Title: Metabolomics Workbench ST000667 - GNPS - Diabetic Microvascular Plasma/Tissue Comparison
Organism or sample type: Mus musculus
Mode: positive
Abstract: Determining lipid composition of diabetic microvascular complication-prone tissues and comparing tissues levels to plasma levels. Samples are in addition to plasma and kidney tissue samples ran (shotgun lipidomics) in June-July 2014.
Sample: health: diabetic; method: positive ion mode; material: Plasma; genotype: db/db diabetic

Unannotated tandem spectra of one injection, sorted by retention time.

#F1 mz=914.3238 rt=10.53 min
(591.532 3),
(592.536 5),
(602.513 2),
(603.526 2),
(604.529 3),
(605.536 2),
(606.544 1),
(608.855 4),
(609.863 30),
(610.870 36),
(611.875 27),
(612.880 14),
(613.888 5),
(614.518 1),
(626.526 2),
(640.536 2),
(896.776 2),
(914.323 100)

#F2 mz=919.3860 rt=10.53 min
(612.882 4),
(613.888 54),
(614.893 100),
(615.895 6)

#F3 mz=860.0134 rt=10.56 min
(195.034 5),
(560.520 61),
(561.531 57),
(562.512 25),
(563.510 25),
(576.509 25),
(588.548 17),
(601.500 16),
(601.523 17),
(602.500 85),
(842.759 30),
(842.789 100)

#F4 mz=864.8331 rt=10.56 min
(562.489 14),
(563.497 37),
(564.503 75),
(565.508 97),
(566.518 52),
(567.521 56),
(575.499 16),
(576.502 58),
(577.509 70),
(578.518 43),
(579.521 48),
(589.515 24),
(590.519 83),
(591.522 100),
(592.534 10),
(593.539 13),
(604.533 24),
(605.537 36)

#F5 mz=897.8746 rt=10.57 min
(265.254 7),
(339.284 7),
(551.501 9),
(575.501 22),
(577.506 7),
(578.512 9),
(579.518 8),
(589.514 100),
(591.534 79),
(598.491 10),
(600.501 7),
(601.516 72),
(603.532 62),
(615.529 25),
(617.546 11),
(623.500 6),
(829.729 10),
(880.741 17)

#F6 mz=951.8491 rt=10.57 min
(293.225 4),
(311.237 8),
(312.240 4),
(339.288 4),
(341.305 4),
(603.530 6),
(604.536 10),
(605.547 74),
(606.551 100),
(624.503 2),
(649.515 17),
(650.519 36),
(651.531 14),
(652.535 31),
(678.547 3),
(916.776 2),
(934.790 33),
(948.747 5)

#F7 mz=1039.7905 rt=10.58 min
(116.969 3),
(195.035 67),
(373.209 4),
(631.561 8),
(691.508 3),
(855.731 3),
(877.782 1),
(881.730 2),
(881.754 6),
(905.750 3),
(956.785 2),
(957.781 53),
(971.702 5),
(981.747 2),
(981.794 4),
(986.751 2),
(995.756 2),
(1039.780 100)

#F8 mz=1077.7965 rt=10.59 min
(116.967 4),
(134.979 1),
(195.035 78),
(217.020 1),
(732.594 1),
(881.763 1),
(882.726 1),
(882.755 3),
(883.751 13),
(883.815 1),
(893.751 1),
(919.779 2),
(995.766 2),
(1017.719 3),
(1030.852 1),
(1060.715 1),
(1077.796 100)

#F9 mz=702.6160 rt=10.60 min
(135.118 2),
(147.118 2),
(161.133 2),
(165.163 2),
(175.150 2),
(189.168 2),
(203.181 2),
(215.178 3),
(229.197 2),
(243.209 2),
(255.212 2),
(257.228 3),
(273.258 2),
(369.354 10),
(381.350 37),
(383.364 100),
(685.586 2),
(702.613 40)

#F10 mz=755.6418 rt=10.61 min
(59.063 25),
(327.229 7),
(755.647 100)

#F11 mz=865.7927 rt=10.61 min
(59.063 7),
(239.239 1),
(313.267 1),
(549.485 4),
(551.499 11),
(566.519 3),
(567.532 1),
(577.513 14),
(578.514 1),
(579.511 1),
(579.535 2),
(583.526 2),
(591.525 1),
(592.533 2),
(603.534 1),
(605.537 1),
(850.771 1),
(865.786 100)

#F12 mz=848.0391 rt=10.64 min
(548.513 41),
(549.534 20),
(550.484 92),
(574.490 42),
(829.850 100)

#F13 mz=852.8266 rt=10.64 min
(239.235 1),
(549.483 2),
(550.486 5),
(551.497 21),
(552.503 47),
(553.506 47),
(577.515 25),
(578.519 86),
(579.522 100),
(580.534 3),
(581.538 4),
(606.550 2),
(607.555 2),
(835.756 2),
(850.046 2)

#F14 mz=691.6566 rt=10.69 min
(135.116 2),
(147.116 3),
(149.132 1),
(161.132 4),
(175.147 2),
(189.162 1),
(203.179 1),
(215.179 1),
(233.226 1),
(243.209 2),
(244.213 1),
(257.225 1),
(259.241 1),
(287.272 1),
(288.276 1),
(369.350 82),
(370.353 100),
(674.591 2)

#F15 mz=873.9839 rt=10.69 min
(473.362 17),
(474.367 36),
(573.489 38),
(574.480 39),
(575.499 93),
(576.499 100),
(577.514 31),
(599.500 80),
(600.500 70),
(600.527 34),
(601.516 47),
(602.521 49),
(791.769 20),
(800.717 59),
(838.736 17),
(856.728 62),
(856.766 19),
(856.805 63)

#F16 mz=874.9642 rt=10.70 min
(247.243 2),
(263.235 3),
(265.252 2),
(313.275 2),
(573.484 3),
(575.499 100),
(577.515 82),
(601.514 92),
(603.529 13),
(689.627 3),
(689.654 3),
(801.719 2),
(839.731 2),
(857.737 5),
(857.762 4),
(857.890 1)

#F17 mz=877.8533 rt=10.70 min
(239.235 2),
(263.236 2),
(265.252 3),
(266.256 2),
(313.273 2),
(575.499 35),
(576.502 56),
(577.513 75),
(578.516 100),
(579.529 32),
(580.533 50),
(603.529 66),
(604.533 96),
(605.546 3),
(606.547 7),
(842.758 2),
(860.772 10),
(874.975 5)

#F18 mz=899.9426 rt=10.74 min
(237.082 9),
(575.505 15),
(577.511 36),
(578.517 24),
(589.523 13),
(591.531 100),
(599.498 35),
(600.502 51),
(601.516 22),
(601.540 12),
(602.517 45),
(602.537 18),
(603.529 71),
(617.544 33),
(626.560 15),
(882.751 60),
(882.809 12),
(899.933 12)

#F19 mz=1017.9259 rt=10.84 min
(369.350 30),
(551.499 7),
(579.528 9),
(649.588 1),
(672.604 1),
(737.689 1),
(857.756 1),
(859.761 3),
(883.767 16),
(883.821 1),
(935.798 15),
(949.721 3),
(957.691 2),
(957.732 3),
(959.782 2),
(973.772 1),
(1000.992 1),
(1017.927 100)

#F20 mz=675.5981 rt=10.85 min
(81.069 3),
(161.127 7),
(369.331 17),
(369.361 11),
(387.326 6),
(399.317 6),
(493.475 3),
(675.596 100)

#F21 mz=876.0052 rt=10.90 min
(253.251 5),
(574.484 5),
(575.500 29),
(575.531 15),
(576.503 89),
(577.516 24),
(577.552 11),
(577.688 8),
(578.523 90),
(579.526 93),
(580.513 7),
(593.542 4),
(601.517 43),
(602.520 100),
(603.541 12),
(604.533 23),
(858.765 15),
(858.917 4)

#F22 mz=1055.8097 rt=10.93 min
(116.968 3),
(195.035 59),
(575.515 2),
(601.520 9),
(603.531 17),
(605.542 4),
(629.543 13),
(631.564 24),
(633.581 20),
(657.585 4),
(659.583 2),
(785.601 7),
(871.773 8),
(872.761 3),
(873.782 5),
(909.777 4),
(1038.005 2),
(1055.815 100)

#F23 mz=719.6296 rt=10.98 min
(123.123 4),
(147.117 3),
(149.135 3),
(161.131 10),
(175.146 5),
(215.177 7),
(216.177 7),
(219.208 4),
(243.208 8),
(243.226 3),
(257.224 4),
(259.243 3),
(271.237 4),
(287.277 3),
(369.353 73),
(370.355 44),
(397.382 74),
(398.384 100)

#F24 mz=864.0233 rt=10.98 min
(561.524 3),
(562.533 3),
(563.537 53),
(564.542 100),
(565.549 4),
(566.552 6),
(576.499 2),
(577.512 6),
(578.521 11),
(589.552 20),
(590.556 54),
(591.568 3),
(592.570 5),
(592.603 1),
(603.536 5),
(604.534 11),
(605.536 1),
(846.795 19)

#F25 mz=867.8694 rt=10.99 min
(253.252 3),
(254.256 1),
(566.522 2),
(578.674 2),
(579.531 74),
(580.534 100),
(594.550 3),
(865.021 2)

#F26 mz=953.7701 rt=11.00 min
(575.488 2),
(591.526 1),
(601.532 1),
(603.519 2),
(603.539 4),
(605.539 2),
(607.561 1),
(617.550 5),
(619.562 4),
(619.579 6),
(621.581 4),
(633.567 2),
(759.561 1),
(864.553 2),
(868.786 2),
(871.767 100),
(871.840 1),
(953.766 47)

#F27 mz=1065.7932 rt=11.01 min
(195.036 8),
(217.017 9),
(237.084 9),
(415.037 2),
(484.379 1),
(601.535 2),
(867.015 1),
(871.771 100),
(1005.801 1),
(1065.801 74)

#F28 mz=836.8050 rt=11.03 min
(535.506 4),
(537.518 60),
(549.485 6),
(551.497 3),
(563.535 100),
(565.553 23),
(577.516 16),
(579.530 3),
(591.569 10),
(819.771 14),
(836.798 59)

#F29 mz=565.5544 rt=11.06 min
(85.101 3),
(116.967 10),
(152.988 2),
(195.036 37),
(252.965 5),
(268.949 3),
(329.013 22),
(371.055 90),
(565.555 100)

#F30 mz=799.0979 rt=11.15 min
(217.017 48),
(393.034 4),
(411.045 100),
(587.045 2),
(587.069 3),
(605.073 24),
(799.109 11)

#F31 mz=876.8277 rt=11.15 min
(265.251 2),
(561.501 2),
(575.500 8),
(575.534 3),
(576.501 4),
(577.517 100),
(578.514 3),
(579.565 36),
(589.541 11),
(591.528 1),
(591.563 5),
(602.521 4),
(603.531 73),
(605.560 3),
(617.579 6),
(859.775 4),
(859.811 3),
(859.900 3)

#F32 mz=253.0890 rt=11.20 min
(59.063 34),
(88.938 3),
(114.953 3),
(116.968 73),
(134.979 7),
(152.990 3),
(179.031 1),
(193.002 1),
(195.035 100),
(253.089 13)

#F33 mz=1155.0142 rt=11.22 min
(573.486 1),
(575.499 8),
(577.515 6),
(599.500 3),
(601.514 12),
(603.530 3),
(853.725 2),
(855.733 25),
(857.751 16),
(881.751 12),
(883.757 1),
(883.778 1),
(987.753 2),
(1077.768 1),
(1089.795 1),
(1119.859 1),
(1137.992 6),
(1155.014 100)

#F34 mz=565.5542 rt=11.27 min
(57.073 1),
(71.087 1),
(116.969 3),
(134.973 1),
(195.037 28),
(237.087 1),
(268.975 1),
(310.997 4),
(329.013 4),
(353.047 2),
(371.055 34),
(505.183 1),
(548.367 1),
(565.554 100)

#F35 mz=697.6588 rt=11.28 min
(59.063 44),
(397.381 3),
(582.547 8),
(697.663 100)

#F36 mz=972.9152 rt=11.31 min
(263.236 3),
(573.483 3),
(575.498 3),
(601.515 100),
(603.531 8),
(629.545 2),
(671.594 6),
(673.609 98),
(675.624 98),
(687.629 2),
(699.626 4),
(701.639 3),
(955.865 15),
(969.753 2)

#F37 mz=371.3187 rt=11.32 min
(59.064 34),
(114.957 9),
(116.969 40),
(117.978 4),
(129.051 6),
(134.980 13),
(161.032 3),
(178.037 7),
(195.035 100),
(268.265 14),
(268.942 4),
(288.992 6),
(292.996 6),
(310.998 28),
(326.965 16),
(329.002 35),
(329.016 11),
(353.040 21)

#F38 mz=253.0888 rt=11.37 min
(59.063 34),
(88.936 3),
(114.952 4),
(116.968 69),
(134.978 6),
(152.991 2),
(193.003 1),
(195.036 100),
(253.089 13)

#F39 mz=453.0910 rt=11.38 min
(64.977 2),
(128.951 3),
(179.212 2),
(217.017 35),
(259.064 100),
(392.893 7),
(453.090 14)

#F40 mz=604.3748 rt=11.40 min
(87.046 8),
(121.069 5),
(163.099 9),
(177.126 51),
(207.103 82),
(219.134 5),
(219.142 2),
(263.163 100),
(475.233 38),
(531.300 9),
(544.015 8)

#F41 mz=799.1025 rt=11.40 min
(217.017 64),
(369.345 4),
(393.031 3),
(411.044 100),
(587.077 2),
(605.072 26),
(652.904 1),
(799.100 13)

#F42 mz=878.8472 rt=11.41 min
(537.495 4),
(549.489 4),
(563.501 9),
(577.520 38),
(578.525 10),
(579.565 100),
(581.522 3),
(591.525 6),
(591.568 18),
(593.582 18),
(604.521 4),
(604.536 5),
(605.578 99),
(607.596 16),
(619.599 47),
(843.914 5),
(861.808 10),
(861.844 6)

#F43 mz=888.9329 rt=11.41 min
(59.062 5),
(241.218 3),
(267.307 3),
(283.284 4),
(323.389 2),
(325.314 6),
(353.334 8),
(437.431 2),
(591.566 11),
(601.502 6),
(601.535 4),
(615.543 3),
(853.912 10),
(856.808 18),
(871.761 8),
(871.911 55),
(871.969 3),
(888.934 100)

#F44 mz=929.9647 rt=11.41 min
(59.064 5),
(602.510 4),
(607.565 3),
(607.592 3),
(608.560 2),
(608.600 6),
(630.537 3),
(632.550 3),
(632.589 2),
(832.561 2),
(847.672 2),
(911.943 2),
(912.832 18),
(912.932 17),
(912.974 6),
(921.803 9),
(921.839 5),
(929.966 100)

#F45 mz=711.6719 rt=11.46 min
(59.063 48),
(195.036 1),
(217.021 2),
(237.084 1),
(369.352 1),
(412.386 1),
(530.864 1),
(569.302 6),
(573.270 2),
(651.273 2),
(651.304 4),
(651.329 3),
(711.667 100)

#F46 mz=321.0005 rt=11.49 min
(104.994 4),
(200.936 3),
(238.998 100),
(242.941 1),
(242.973 9),
(260.985 18),
(262.987 15)

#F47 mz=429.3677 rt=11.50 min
(59.062 16),
(116.968 11),
(156.978 5),
(163.107 10),
(165.090 10),
(193.022 7),
(195.035 40),
(235.059 10),
(235.071 17),
(237.083 8),
(239.000 5),
(264.954 10),
(268.945 8),
(341.018 5),
(346.980 7),
(370.953 13),
(371.052 73),
(429.367 100)

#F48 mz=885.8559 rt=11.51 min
(780.729 1),
(780.755 2),
(794.755 2),
(794.815 2),
(835.779 1),
(853.804 100),
(868.830 52),
(885.861 7)

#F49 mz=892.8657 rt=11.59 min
(549.486 3),
(551.498 2),
(575.357 1),
(577.514 20),
(591.566 17),
(593.582 95),
(605.545 5),
(619.597 100),
(621.615 9),
(647.623 2),
(827.664 2),
(845.677 2),
(857.702 3),
(857.844 2),
(875.706 2),
(875.833 19),
(892.858 84)

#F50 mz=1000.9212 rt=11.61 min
(439.402 1),
(575.503 1),
(601.513 22),
(603.530 1),
(615.537 1),
(629.550 1),
(673.600 1),
(687.621 1),
(701.636 21),
(703.655 23),
(979.861 1),
(979.891 1),
(983.889 4),
(983.932 1),
(984.043 1),
(1000.918 100)

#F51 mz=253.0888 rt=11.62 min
(59.063 39),
(88.936 3),
(114.954 2),
(116.968 79),
(134.979 5),
(152.989 3),
(195.036 100),
(253.090 11)

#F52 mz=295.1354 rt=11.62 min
(59.063 1),
(88.938 1),
(114.952 1),
(116.968 58),
(134.978 7),
(152.989 2),
(195.036 96),
(237.082 100),
(295.135 4)

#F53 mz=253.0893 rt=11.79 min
(59.063 39),
(88.937 3),
(114.952 3),
(116.968 75),
(134.979 6),
(152.988 3),
(195.035 100),
(253.089 13)

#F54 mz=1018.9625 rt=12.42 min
(549.486 4),
(577.516 14),
(605.547 5),
(717.671 5),
(719.688 24),
(745.703 17),
(747.718 4),
(773.731 2),
(984.044 1),
(1001.936 1),
(1018.967 100)

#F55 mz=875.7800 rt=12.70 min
(573.484 1),
(575.500 8),
(576.504 20),
(577.518 9),
(578.521 15),
(601.514 8),
(602.519 15),
(603.523 1),
(604.535 3),
(689.645 1),
(690.645 8),
(815.375 1),
(815.417 1),
(858.748 2),
(858.776 1),
(875.784 100)

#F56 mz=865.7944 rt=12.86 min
(59.063 6),
(780.541 1),
(783.626 1),
(787.582 10),
(805.591 47),
(807.574 4),
(848.725 1),
(865.787 100)

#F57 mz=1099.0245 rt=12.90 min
(575.500 11),
(577.516 1),
(601.518 1),
(603.530 3),
(629.551 1),
(771.716 1),
(797.734 2),
(799.750 6),
(801.765 14),
(825.765 12),
(827.776 1),
(1082.001 3),
(1082.138 1),
(1099.027 100)

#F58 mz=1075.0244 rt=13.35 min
(551.500 2),
(577.515 9),
(605.546 8),
(747.728 1),
(773.733 8),
(775.749 19),
(801.764 15),
(803.787 1),
(880.732 1),
(997.784 3),
(1027.829 2),
(1027.865 1),
(1057.870 1),
(1057.999 1),
(1075.024 100)

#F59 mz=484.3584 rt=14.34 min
(128.955 1),
(175.015 14),
(231.077 17),
(287.148 1),
(299.146 1),
(319.945 2),
(355.202 34),
(380.022 1),
(411.264 100),
(423.957 5),
(467.321 7)

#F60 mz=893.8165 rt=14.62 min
(59.063 8),
(195.036 1),
(323.093 1),
(324.099 2),
(575.382 1),
(576.372 2),
(594.397 1),
(699.489 2),
(815.594 1),
(816.643 1),
(828.661 13),
(833.622 2),
(835.608 3),
(846.668 12),
(858.704 18),
(876.709 9),
(876.742 2),
(893.825 100)
